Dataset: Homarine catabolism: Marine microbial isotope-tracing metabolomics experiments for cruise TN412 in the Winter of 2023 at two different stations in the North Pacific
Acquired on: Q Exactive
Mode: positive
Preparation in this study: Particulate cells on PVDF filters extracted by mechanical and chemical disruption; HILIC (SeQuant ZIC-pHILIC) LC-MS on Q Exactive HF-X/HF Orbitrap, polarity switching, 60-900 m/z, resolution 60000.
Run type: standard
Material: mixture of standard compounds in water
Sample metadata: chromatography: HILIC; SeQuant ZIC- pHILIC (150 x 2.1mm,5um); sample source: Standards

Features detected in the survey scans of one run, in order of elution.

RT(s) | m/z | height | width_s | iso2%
15 | 696.820 | 3.4e4 | 6 | -
15 | 250.892 | 3.0e4 | 6 | -
15 | 149.014 | 3.0e4 | 13 | -
15 | 97.089 | 2.5e4 | 13 | -
16 | 716.830 | 1.3e5 | 25 | -
16 | 884.794 | 5.0e4 | 14 | -
16 | 674.839 | 5.0e4 | 15 | -
16 | 147.102 | 4.1e4 | 10 | -
16 | 153.139 | 3.3e4 | 22 | -
16 | 129.031 | 3.3e4 | 8 | -
16 | 316.188 | 3.2e4 | 15 | -
16 | 342.886 | 3.1e4 | 19 | -
16 | 310.045 | 2.8e4 | 8 | -
16 | 400.245 | 2.8e4 | 6 | -
17 | 508.847 | 1.0e5 | 23 | -
17 | 314.903 | 7.9e4 | 17 | -
17 | 676.811 | 7.2e4 | 16 | -
17 | 842.802 | 3.4e4 | 5 | -
17 | 506.880 | 3.3e4 | 8 | -
17 | 141.113 | 2.8e4 | 15 | -
17 | 343.296 | 2.8e4 | 15 | -
17 | 548.866 | 2.0e5 | 25 | -
17 | 75.100 | 2.0e5 | 17 | -
17 | 112.087 | 1.9e5 | 36 | -
17 | 632.848 | 1.6e5 | 26 | -
17 | 552.811 | 1.2e5 | 26 | -
17 | 654.830 | 1.1e5 | 23 | -
17 | 275.914 | 7.8e4 | 23 | -
17 | 310.061 | 4.3e4 | 31 | -
17 | 166.098 | 3.9e4 | 11 | -
17 | 758.821 | 3.1e4 | 8 | -
17 | 128.574 | 3.1e4 | 20 | -
17 | 312.229 | 3.0e4 | 63 | -
17 | 769.812 | 2.9e4 | 12 | -
17 | 283.103 | 2.9e4 | 8 | -
18 | 110.072 | 6.4e4 | 27 | -
18 | 276.915 | 5.4e4 | 20 | -
18 | 252.025 | 4.9e4 | 44 | -
18 | 137.082 | 4.9e4 | 5 | -
18 | 147.959 | 4.2e4 | 17 | -
18 | 862.812 | 3.9e4 | 6 | -
18 | 152.047 | 2.9e4 | 13 | -
18 | 195.088 | 2.7e4 | 7 | -
18 | 97.065 | 2.7e4 | 14 | -
19 | 319.895 | 9.7e4 | 37 | -
20 | 94.046 | 9.1e4 | 18 | -
20 | 340.268 | 8.6e4 | 71 | -
20 | 341.886 | 4.4e4 | 33 | -
20 | 658.775 | 4.1e4 | 29 | -
20 | 325.081 | 4.0e4 | 18 | -
20 | 402.016 | 3.9e4 | 32 | -
20 | 195.123 | 3.0e4 | 7 | -
21 | 610.866 | 1.0e5 | 25 | -
21 | 442.901 | 5.2e4 | 16 | -
21 | 105.045 | 4.0e4 | 17 | -
21 | 219.048 | 2.4e4 | 15 | -
22 | 122.097 | 6.2e4 | 25 | -
22 | 130.065 | 4.0e4 | 28 | -
22 | 182.165 | 2.9e4 | 7 | -
23 | 362.093 | 1.2e5 | 41 | -
23 | 407.151 | 6.2e4 | 24 | -
23 | 215.077 | 4.1e4 | 54 | -
23 | 292.908 | 2.7e4 | 7 | -
23 | 527.886 | 2.7e4 | 6 | -
24 | 822.794 | 5.2e4 | 20 | -
24 | 698.794 | 4.2e4 | 28 | -
24 | 708.511 | 3.5e4 | 14 | -
24 | 97.040 | 3.3e4 | 8 | -
24 | 171.138 | 3.0e4 | 16 | -
25 | 137.082 | 2.5e4 | 6 | -
26 | 112.051 | 3.9e4 | 15 | -
28 | 169.980 | 4.8e4 | 24 | -
28 | 188.027 | 3.5e4 | 24 | -
28 | 643.839 | 3.0e4 | 12 | -
29 | 104.009 | 2.8e4 | 36 | -
29 | 285.181 | 2.8e4 | 7 | -
30 | 335.978 | 4.5e4 | 39 | -
30 | 105.044 | 3.8e4 | 9 | -
30 | 592.804 | 3.6e4 | 6 | -
31 | 88.113 | 1.3e5 | 64 | -
31 | 147.959 | 4.2e4 | 11 | -
31 | 109.102 | 3.0e4 | 6 | -
31 | 118.123 | 2.6e4 | 7 | -
32 | 81.045 | 8.7e4 | 31 | -
32 | 342.108 | 7.7e4 | 88 | -
32 | 359.888 | 3.7e4 | 19 | -
32 | 460.270 | 3.3e4 | 33 | -
32 | 226.905 | 2.8e4 | 21 | -
32 | 292.909 | 2.5e4 | 6 | -
33 | 329.280 | 4.5e4 | 62 | -
36 | 283.103 | 2.5e4 | 15 | -
37 | 256.059 | 7.6e4 | 74 | -
37 | 429.279 | 4.8e4 | 61 | -
37 | 138.066 | 3.0e4 | 30 | -
37 | 288.290 | 2.6e4 | 17 | -
38 | 315.301 | 3.2e4 | 20 | -
39 | 286.213 | 5.2e4 | 61 | -
39 | 112.421 | 4.0e4 | 10 | -
40 | 178.123 | 7.0e4 | 61 | -
40 | 112.062 | 9.8e4 | 18 | -
40 | 97.040 | 4.7e4 | 16 | -
40 | 258.054 | 4.2e4 | 20 | -
40 | 96.056 | 3.4e4 | 24 | -
40 | 116.017 | 2.5e4 | 15 | -
41 | 112.050 | 3.2e4 | 17 | -
41 | 111.067 | 3.1e4 | 6 | -
41 | 102.055 | 2.5e4 | 7 | -
42 | 91.051 | 4.1e4 | 87 | -
45 | 103.087 | 1.9e5 | 4 | -
45 | 112.087 | 1.6e5 | 24 | -
45 | 96.045 | 4.7e4 | 15 | -
45 | 105.045 | 4.5e4 | 12 | -
45 | 128.082 | 3.1e4 | 10 | -
45 | 136.087 | 2.7e4 | 9 | -
46 | 259.148 | 1.2e5 | 28 | -
46 | 91.030 | 9.1e4 | 40 | -
46 | 149.117 | 7.1e4 | 65 | -
46 | 69.045 | 3.9e4 | 13 | -
46 | 125.090 | 2.9e4 | 9 | -
46 | 142.123 | 2.9e4 | 15 | -
46 | 402.016 | 2.7e4 | 12 | -
48 | 97.992 | 2.4e4 | 6 | -
49 | 158.154 | 3.3e4 | 20 | -
49 | 126.066 | 3.1e4 | 34 | -
51 | 112.051 | 4.2e4 | 17 | -
51 | 230.140 | 3.2e4 | 54 | -
53 | 436.342 | 5.2e4 | 113 | -
53 | 354.051 | 2.8e4 | 11 | -
53 | 239.149 | 2.6e4 | 12 | -
53 | 172.153 | 2.5e4 | 16 | -
54 | 159.031 | 3.7e4 | 21 | -
54 | 160.023 | 3.1e4 | 48 | -
54 | 355.934 | 2.8e4 | 12 | -
55 | 213.094 | 3.0e4 | 38 | -
55 | 256.166 | 2.6e4 | 11 | -
56 | 474.201 | 3.4e4 | 50 | -
56 | 258.054 | 2.6e4 | 14 | -
57 | 316.188 | 3.0e4 | 72 | -
57 | 315.301 | 2.9e4 | 10 | -
58 | 105.045 | 4.1e4 | 8 | -
59 | 216.095 | 3.8e4 | 8 | -
60 | 343.296 | 4.1e4 | 48 | -
60 | 153.139 | 2.7e4 | 9 | -
61 | 102.128 | 6.3e4 | 29 | -
61 | 115.076 | 3.3e4 | 51 | -
62 | 365.207 | 3.1e4 | 10 | -
62 | 279.159 | 2.8e4 | 11 | -
62 | 112.421 | 4.3e4 | 9 | -
62 | 239.148 | 2.7e4 | 15 | -
63 | 420.146 | 3.3e4 | 31 | -
67 | 492.324 | 3.2e4 | 14 | -
68 | 105.045 | 4.0e4 | 11 | -
69 | 112.087 | 1.6e5 | 48 | -
69 | 117.102 | 3.4e4 | 75 | -
69 | 114.067 | 2.6e4 | 17 | -
70 | 60.065 | 4.2e4 | 81 | -
70 | 219.048 | 2.8e4 | 28 | -
71 | 106.087 | 4.8e4 | 74 | -
71 | 112.051 | 4.2e4 | 18 | -
71 | 521.359 | 2.5e4 | 6 | -
72 | 473.198 | 1.7e5 | 104 | -
72 | 239.149 | 2.4e4 | 31 | -
74 | 152.047 | 3.4e4 | 70 | -
75 | 420.146 | 4.0e4 | 16 | -
75 | 112.026 | 2.5e4 | 13 | -
76 | 110.097 | 7.9e4 | 111 | -
77 | 365.207 | 2.4e4 | 9 | -
78 | 274.937 | 3.8e4 | 6 | -
78 | 236.113 | 2.5e4 | 14 | -
79 | 112.421 | 4.4e4 | 16 | -
79 | 69.045 | 3.0e4 | 27 | -
80 | 324.217 | 2.6e4 | 33 | -
81 | 432.238 | 6.8e4 | 29 | -
81 | 460.270 | 6.2e4 | 23 | -
81 | 112.050 | 4.0e4 | 13 | -
81 | 244.264 | 2.4e4 | 23 | -
82 | 112.175 | 7.1e4 | 6 | -
82 | 84.081 | 2.7e4 | 37 | -
82 | 72.045 | 2.4e4 | 11 | -
83 | 177.055 | 3.4e4 | 43 | -
84 | 415.212 | 3.1e4 | 37 | -
85 | 105.045 | 3.7e4 | 11 | -
85 | 461.273 | 2.9e4 | 11 | -
85 | 215.088 | 2.5e4 | 7 | -
85 | 433.241 | 2.9e4 | 13 | -
85 | 97.040 | 2.7e4 | 20 | -
86 | 292.877 | 2.6e4 | 20 | -
87 | 387.180 | 3.4e4 | 18 | -
88 | 93.045 | 2.8e4 | 10 | -
89 | 125.082 | 8.6e4 | 40 | -
89 | 404.207 | 3.4e4 | 22 | -
89 | 126.066 | 2.6e4 | 21 | -
90 | 127.112 | 3.4e4 | 36 | -
90 | 215.077 | 2.8e4 | 7 | -
91 | 212.074 | 5.8e4 | 15 | -
91 | 153.139 | 3.4e4 | 51 | -
92 | 98.985 | 5.8e4 | 12 | -
92 | 158.154 | 5.6e4 | 18 | -
92 | 199.169 | 4.4e4 | 7 | -
92 | 101.060 | 2.9e4 | 11 | -
92 | 257.267 | 2.8e4 | 10 | -
93 | 183.078 | 4.8e4 | 12 | -
93 | 109.102 | 3.4e4 | 130 | -
93 | 105.045 | 3.0e4 | 6 | -
93 | 218.139 | 3.0e4 | 10 | -
93 | 116.071 | 2.7e4 | 28 | -
93 | 229.199 | 2.4e4 | 12 | -
94 | 97.065 | 2.7e4 | 63 | -
94 | 285.181 | 2.7e4 | 10 | -
94 | 226.180 | 2.6e4 | 27 | -
94 | 256.133 | 2.5e4 | 15 | -
95 | 230.140 | 3.1e4 | 12 | -
96 | 106.053 | 3.0e4 | 11 | -
97 | 228.196 | 1.3e5 | 23 | -
97 | 218.103 | 3.2e4 | 6 | -
97 | 103.087 | 1.3e5 | 4 | -
97 | 217.107 | 3.8e4 | 19 | -
97 | 112.024 | 3.4e4 | 143 | -
97 | 167.107 | 2.5e4 | 20 | -
97 | 157.097 | 2.5e4 | 11 | -
98 | 226.123 | 5.1e4 | 13 | -
98 | 104.107 | 3.2e4 | 25 | -
99 | 273.254 | 4.9e4 | 21 | -
99 | 384.359 | 3.6e4 | 112 | -
99 | 204.087 | 3.3e4 | 7 | -
99 | 125.090 | 2.8e4 | 25 | -
99 | 141.114 | 2.6e4 | 39 | -
99 | 243.207 | 2.4e4 | 14 | -
100 | 172.097 | 5.9e4 | 8 | -
100 | 183.065 | 4.7e4 | 8 | -
100 | 105.045 | 3.6e4 | 6 | -
100 | 285.181 | 2.5e4 | 9 | -
101 | 112.421 | 3.5e4 | 9 | -
102 | 160.097 | 7.1e4 | 7 | -
102 | 112.051 | 4.7e4 | 17 | -
102 | 288.290 | 3.0e4 | 9 | -
102 | 101.108 | 2.6e4 | 7 | -
103 | 112.200 | 3.3e4 | 94 | -
105 | 163.076 | 3.0e4 | 36 | -
105 | 160.023 | 2.8e4 | 27 | -
105 | 304.248 | 2.7e4 | 19 | -
106 | 180.102 | 2.5e4 | 7 | -
107 | 156.138 | 2.1e5 | 9 | -
107 | 350.181 | 7.1e4 | 17 | -
107 | 395.239 | 3.3e4 | 12 | -
107 | 279.159 | 3.1e4 | 43 | -
107 | 118.123 | 2.9e4 | 47 | -
107 | 114.128 | 2.5e4 | 34 | -
108 | 112.421 | 4.4e4 | 6 | -
108 | 112.050 | 4.2e4 | 13 | -
108 | 112.026 | 2.5e4 | 23 | -
108 | 114.112 | 2.5e4 | 6 | -
109 | 135.102 | 4.5e4 | 11 | -
109 | 155.107 | 2.5e4 | 22 | -
111 | 226.053 | 3.0e4 | 8 | -
111 | 215.089 | 2.8e4 | 6 | -
112 | 332.171 | 4.6e4 | 17 | -
113 | 111.117 | 2.8e4 | 11 | -
113 | 526.883 | 2.7e4 | 6 | -
113 | 131.118 | 2.7e4 | 6 | -
114 | 130.065 | 6.9e4 | 9 | -
114 | 310.061 | 2.6e4 | 22 | -
115 | 270.038 | 4.3e4 | 10 | -
115 | 228.232 | 3.9e4 | 54 | -
115 | 352.072 | 3.0e4 | 9 | -
115 | 167.107 | 2.8e4 | 6 | -
115 | 241.004 | 2.6e4 | 12 | -
115 | 313.143 | 2.5e4 | 15 | -
116 | 112.087 | 1.3e5 | 19 | -
116 | 112.175 | 7.4e4 | 9 | -
116 | 290.269 | 5.8e4 | 28 | -
116 | 143.107 | 2.9e4 | 11 | -
117 | 226.180 | 5.4e4 | 10 | -
117 | 112.051 | 5.2e4 | 11 | -
117 | 420.146 | 3.3e4 | 56 | -
117 | 97.040 | 2.9e4 | 33 | -
117 | 244.264 | 2.6e4 | 18 | -
118 | 136.112 | 1.5e5 | 13 | -
118 | 230.140 | 3.2e4 | 44 | -
118 | 139.018 | 3.1e4 | 66 | -
119 | 289.248 | 2.7e4 | 6 | -
120 | 239.149 | 3.8e4 | 30 | -
120 | 285.181 | 3.0e4 | 19 | -
121 | 81.045 | 1.2e5 | 126 | -
121 | 343.296 | 4.8e4 | 35 | -
121 | 115.076 | 3.0e4 | 55 | -
122 | 521.359 | 3.2e4 | 17 | -
122 | 143.154 | 2.9e4 | 58 | -
123 | 152.128 | 1.1e5 | 6 | -
124 | 135.102 | 1.3e5 | 6 | -
124 | 257.153 | 1.1e5 | 33 | -
124 | 117.091 | 5.7e4 | 6 | -
124 | 666.228 | 3.0e4 | 17 | -
124 | 515.316 | 2.6e4 | 14 | -
124 | 89.080 | 2.4e4 | 21 | -
125 | 582.245 | 7.7e4 | 17 | -
125 | 644.245 | 5.1e4 | 16 | -
125 | 583.339 | 3.4e4 | 10 | -
125 | 157.084 | 3.3e4 | 4 | -
126 | 606.415 | 1.3e5 | 9 | -
126 | 520.356 | 8.0e4 | 21 | -
126 | 555.308 | 4.8e4 | 15 | -
127 | 561.357 | 1.7e5 | 10 | -
127 | 195.123 | 9.9e4 | 8 | -
127 | 112.421 | 3.6e4 | 8 | -
127 | 164.136 | 3.6e4 | 24 | -
127 | 728.228 | 3.6e4 | 17 | -
127 | 127.112 | 3.0e4 | 8 | -
128 | 112.050 | 3.6e4 | 13 | -
128 | 234.135 | 3.1e4 | 14 | -
128 | 312.229 | 2.7e4 | 21 | -
128 | 108.056 | 2.7e4 | 21 | -
129 | 110.072 | 8.4e4 | 63 | -
129 | 136.062 | 2.9e4 | 14 | -
130 | 110.061 | 4.2e4 | 8 | -
130 | 138.092 | 3.6e4 | 10 | -
131 | 91.030 | 9.5e4 | 123 | -
131 | 358.234 | 7.9e4 | 39 | -
131 | 193.134 | 5.1e4 | 31 | -
131 | 518.305 | 3.5e4 | 8 | -
131 | 97.089 | 4.4e4 | 16 | -
131 | 215.070 | 2.7e4 | 12 | -
131 | 275.117 | 2.5e4 | 9 | -
131 | 68.050 | 2.4e4 | 39 | -
132 | 74.061 | 1.9e5 | 295 | -
132 | 96.081 | 1.2e5 | 18 | -
132 | 181.026 | 3.9e4 | 6 | -
134 | 112.421 | 3.9e4 | 8 | -
134 | 202.180 | 2.5e4 | 10 | -
135 | 89.060 | 3.2e4 | 61 | -
135 | 142.123 | 2.5e4 | 18 | -
136 | 243.088 | 1.2e5 | 6 | -
136 | 308.134 | 6.8e4 | 4 | -
136 | 290.124 | 6.3e4 | 5 | -
136 | 306.181 | 3.7e4 | 6 | -
136 | 152.071 | 3.3e4 | 7 | -
136 | 84.081 | 2.6e4 | 6 | -
136 | 257.267 | 2.6e4 | 26 | -
136 | 313.143 | 2.5e4 | 29 | -
137 | 151.097 | 1.2e5 | 4 | -
137 | 261.121 | 8.3e4 | 5 | -
137 | 168.123 | 6.1e4 | 6 | -
137 | 315.301 | 5.8e4 | 29 | -
137 | 265.070 | 5.6e4 | 7 | -
137 | 127.087 | 4.4e4 | 12 | -
137 | 206.140 | 3.8e4 | 5 | -
137 | 316.285 | 3.2e4 | 12 | -
138 | 336.129 | 1.8e5 | 6 | -
138 | 318.119 | 1.7e5 | 5 | -
138 | 381.187 | 7.5e4 | 5 | -
138 | 165.114 | 7.0e4 | 12 | -
138 | 256.166 | 4.8e4 | 7 | -
138 | 154.086 | 3.3e4 | 11 | -
138 | 160.097 | 3.3e4 | 20 | -
138 | 248.164 | 2.6e4 | 6 | -
138 | 168.069 | 2.5e4 | 14 | -
139 | 142.086 | 2.5e5 | 6 | -
139 | 228.123 | 8.1e4 | 8 | -
139 | 230.248 | 7.1e4 | 19 | -
139 | 249.145 | 6.5e4 | 6 | -
139 | 318.900 | 4.9e4 | 39 | -
139 | 152.047 | 4.0e4 | 54 | -
139 | 84.045 | 4.0e4 | 9 | -
139 | 157.097 | 3.0e4 | 29 | -
139 | 143.154 | 2.8e4 | 11 | -
139 | 120.972 | 2.4e4 | 13 | -
140 | 125.071 | 1.8e5 | 18 | -
140 | 186.076 | 9.6e4 | 6 | -
140 | 106.087 | 8.1e4 | 35 | -
140 | 164.067 | 7.5e4 | 45 | -
140 | 119.090 | 6.3e4 | 182 | -
140 | 124.041 | 3.3e4 | 15 | -
140 | 82.538 | 2.7e4 | 9 | -
140 | 316.188 | 2.5e4 | 15 | -
141 | 139.018 | 4.7e4 | 29 | -
141 | 292.909 | 2.8e4 | 6 | -
141 | 215.077 | 2.6e4 | 23 | -
141 | 118.123 | 2.4e4 | 61 | -
142 | 367.094 | 1.7e5 | 63 | -
142 | 97.992 | 7.0e4 | 7 | -
142 | 82.014 | 3.2e4 | 39 | -
142 | 123.041 | 2.3e5 | 38 | -
142 | 225.207 | 1.5e5 | 41 | -
142 | 296.918 | 3.5e4 | 39 | -
142 | 125.038 | 3.3e4 | 49 | -
142 | 150.027 | 2.4e4 | 28 | -
143 | 75.056 | 1.2e5 | 60 | -
143 | 399.109 | 4.7e4 | 11 | -
143 | 186.222 | 3.1e4 | 24 | -
145 | 105.074 | 4.4e4 | 21 | -
145 | 112.421 | 3.2e4 | 7 | -
145 | 383.114 | 2.8e4 | 13 | -
146 | 141.051 | 4.6e4 | 13 | -
146 | 257.267 | 3.2e4 | 19 | -
147 | 112.051 | 4.2e4 | 24 | -
147 | 155.012 | 2.8e4 | 23 | -
148 | 338.056 | 5.9e4 | 38 | -
148 | 116.071 | 3.5e4 | 63 | -
148 | 352.072 | 3.2e4 | 18 | -
148 | 217.089 | 3.1e4 | 52 | -
